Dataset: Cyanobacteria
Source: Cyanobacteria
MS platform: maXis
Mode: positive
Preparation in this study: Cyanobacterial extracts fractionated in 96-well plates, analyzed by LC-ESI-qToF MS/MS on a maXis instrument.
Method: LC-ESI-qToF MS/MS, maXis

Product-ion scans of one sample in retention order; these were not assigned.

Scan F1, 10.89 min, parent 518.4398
strong (>30%): 243.941 334.269
medium (5-30%): 107.966 137.057 158.962 207.135 208.136 226.955 263.128 270.315 321.872 335.283 347.275 362.930 389.339 419.329 421.442 453.155 467.087 482.316 485.292 515.282

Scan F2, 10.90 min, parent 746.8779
strong (>30%): 709.382
medium (5-30%): 378.901 710.385 711.387
weak (<5%): 122.094 200.960 202.980 223.094 235.130 331.153 362.931 430.933 472.909 571.285 619.610 677.794 693.346 694.362 701.220 702.475 704.449 744.837

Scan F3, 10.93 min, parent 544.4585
strong (>30%): 207.135 360.285
medium (5-30%): 135.000 137.061 226.946 235.130 248.128 275.201 306.898 308.895 337.851 361.292 388.846 409.161 435.739 444.345 445.339 450.002 510.368 523.333 541.839 542.564

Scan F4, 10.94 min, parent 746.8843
strong (>30%): 709.378 710.379
medium (5-30%): 200.950 226.952 252.872 336.834 439.156 472.904 693.332 694.339 695.351 711.379
weak (<5%): 128.161 177.090 268.847 352.084 352.155 430.912 471.140 478.473 516.879 629.793

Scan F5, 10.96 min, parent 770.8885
strong (>30%): 158.962 226.950 430.912 498.897
medium (5-30%): 57.905 206.255 252.875 303.105 311.920 320.868 335.215 362.915 387.200 410.296 446.883 457.845 498.843 566.883 615.783 634.880 703.869 768.709

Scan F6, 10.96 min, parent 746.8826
strong (>30%): 709.378
medium (5-30%): 226.949 693.341 710.379 711.377 744.829
weak (<5%): 106.952 148.922 158.962 185.134 242.924 294.938 304.812 346.079 362.929 373.331 430.918 447.262 494.567 560.436 607.162 717.465

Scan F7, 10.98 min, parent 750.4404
strong (>30%): 709.378 710.383 711.381
medium (5-30%): 158.963 226.956 362.923 494.574 694.342 712.380 746.841
weak (<5%): 264.920 349.200 380.285 447.900 449.386 495.463 584.711 709.520 711.311 713.389 713.756 747.846

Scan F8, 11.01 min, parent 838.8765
strong (>30%): 226.953 362.925 566.891
medium (5-30%): 158.962 160.967 226.780 226.813 228.957 239.076 285.137 294.935 407.252 417.870 430.908 432.911 437.948 559.520 634.081 634.879 702.856 770.841 771.959

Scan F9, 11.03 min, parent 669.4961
strong (>30%): 158.964 226.953 362.929 388.290 430.916 498.896 667.479
medium (5-30%): 249.139 270.981 302.241 311.292 364.929 384.379 431.921 432.924 437.141 474.278 511.304 635.892 647.461 666.988 667.561

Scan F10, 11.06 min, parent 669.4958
strong (>30%): 158.966 226.905 226.950 294.941 362.931 430.915 498.899
medium (5-30%): 128.956 214.158 228.963 251.220 264.923 283.258 309.199 311.290 352.806 359.256 496.934 499.901 662.652 667.271 667.970

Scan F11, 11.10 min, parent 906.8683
strong (>30%): 226.950 362.929 430.916 634.874 702.864 770.854
medium (5-30%): 139.095 227.953 228.962 290.861 352.716 368.349 399.268 494.562 498.904 566.892 635.876 704.848 765.631 838.845 838.937 852.763

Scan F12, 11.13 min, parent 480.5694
strong (>30%): 108.029 228.272 242.931 245.132 256.260 263.135 285.295 289.183 297.002 365.891 383.221 383.423 385.226 406.726 412.930 430.674 431.273 442.294 444.297 446.981 450.235 478.354

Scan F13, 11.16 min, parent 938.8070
strong (>30%): 226.952
medium (5-30%): 90.979 158.966 175.946 201.794 227.955 294.933 362.925 363.933 420.853 430.917 494.566 542.276 566.886 585.237 615.182 634.917 647.192 665.218 702.853 732.864 906.818

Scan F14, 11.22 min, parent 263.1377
strong (>30%): 261.200
medium (5-30%): 130.029 141.854 153.063 161.150 180.988 181.036 191.024 201.897 242.836 242.931 247.182 261.157 261.254
weak (<5%): 227.133 229.908

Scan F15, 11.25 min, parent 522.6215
strong (>30%): 123.996 184.938 192.132 290.166 320.946 321.944 330.988 334.350 354.987 384.292 388.948 389.955 447.245 457.059 519.384 519.470 519.616 519.950 519.988 520.451 520.575 520.718

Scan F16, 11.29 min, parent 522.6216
strong (>30%): 520.705
medium (5-30%): 184.982 253.014 321.031 457.068 464.761 480.765 481.765 519.743 520.851
weak (<5%): 185.980 217.039 329.035 363.334 375.014 389.059 395.441 431.160 488.577 518.945 519.594 521.103

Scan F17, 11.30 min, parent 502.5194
strong (>30%): 184.991 227.072 363.116 438.477 500.778
medium (5-30%): 159.046 162.098 185.977 249.961 296.101 321.032 338.358 354.094 355.054 365.127 371.357 389.058 391.063 414.502 437.282 457.083 500.545

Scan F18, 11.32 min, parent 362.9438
strong (>30%): 159.047 227.069
medium (5-30%): 68.960 78.031 149.100 160.056 181.008 181.083 188.008 198.214 226.233 228.073 229.080 237.204 261.322 263.263 266.200 292.148 361.326 361.429

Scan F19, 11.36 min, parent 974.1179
strong (>30%): 227.011 494.694 495.697
medium (5-30%): 159.007 182.985 242.994 295.016 363.023 431.038 467.143 496.692 499.037 522.769 567.045 635.033 635.067 636.048 694.051 703.040 743.518 771.058 839.059

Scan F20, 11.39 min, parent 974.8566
strong (>30%): 227.070 494.824 495.831
medium (5-30%): 248.296 295.102 363.114 431.139 433.132 448.542 490.762 496.838 499.221 539.495 567.181 635.209 698.478 703.231 727.319 771.248 792.198 839.275 905.057

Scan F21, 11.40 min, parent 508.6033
strong (>30%): 108.022 149.173 159.044 320.174 320.919 339.333 363.111 371.350 372.357 395.429 400.289 422.659 427.522 431.139 432.153 437.457 439.385 439.416 470.052 505.785 506.780 506.829

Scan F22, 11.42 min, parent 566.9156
strong (>30%): 227.070 295.094 363.116 431.142
medium (5-30%): 91.023 130.056 159.044 160.047 227.039 228.073 235.252 258.271 363.160 364.130 499.152 503.129 510.809 520.854 523.557 563.649 564.816 566.909

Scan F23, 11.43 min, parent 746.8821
strong (>30%): 709.751 710.753
medium (5-30%): 159.047 175.030 201.051 227.071 228.072 236.285 243.057 319.384 337.118 358.419 363.108 387.423 446.100 462.527 494.819 641.275 654.651 693.706 711.748 744.984

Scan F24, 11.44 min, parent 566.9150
strong (>30%): 227.070 363.116 431.140
medium (5-30%): 83.886 159.048 246.246 259.168 295.093 296.097 314.766 364.119 431.201 432.145 433.142 499.166 566.915
weak (<5%): 64.092 235.258 415.163 497.539 501.170 525.682

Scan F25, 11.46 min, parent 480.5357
strong (>30%): 159.049 219.036 227.070 253.229 255.773 274.306 287.725 321.708 345.791 363.095 371.352 413.473 414.304 416.007 437.324 438.694 469.018 474.240 477.718 478.528 478.711
medium (5-30%): 430.788

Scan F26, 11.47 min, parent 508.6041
strong (>30%): 199.027 227.074 280.328 307.058 343.308 371.364 375.145 438.223 439.379 440.184 473.542 505.816 506.785 506.825
medium (5-30%): 159.054 343.338 353.088 372.354 438.457 505.590 505.777 506.693

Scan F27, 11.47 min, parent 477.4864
strong (>30%): 146.193 184.190 215.239 227.064 298.294 348.866 357.319 363.122 395.302 475.570
medium (5-30%): 475.442

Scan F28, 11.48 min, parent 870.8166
strong (>30%): 227.070
medium (5-30%): 147.194 159.045 291.346 297.106 301.323 306.999 371.353 417.039 431.138 441.082 494.820 537.841 567.186 567.235 704.263 736.975 755.988 772.266 847.549 868.019 869.025

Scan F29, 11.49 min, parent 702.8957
strong (>30%): 227.069 363.116 431.138 699.855
medium (5-30%): 159.048 290.322 295.096 364.440 365.116 432.142 474.565 499.164 518.651 567.185 568.201 602.751 635.211 698.853 699.355 700.356 700.864 702.898

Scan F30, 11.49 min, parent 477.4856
strong (>30%): 134.052 159.049 217.030 227.069 233.217 244.074 272.128 315.310 321.876 417.458 436.438 456.197 457.669 459.497 475.570
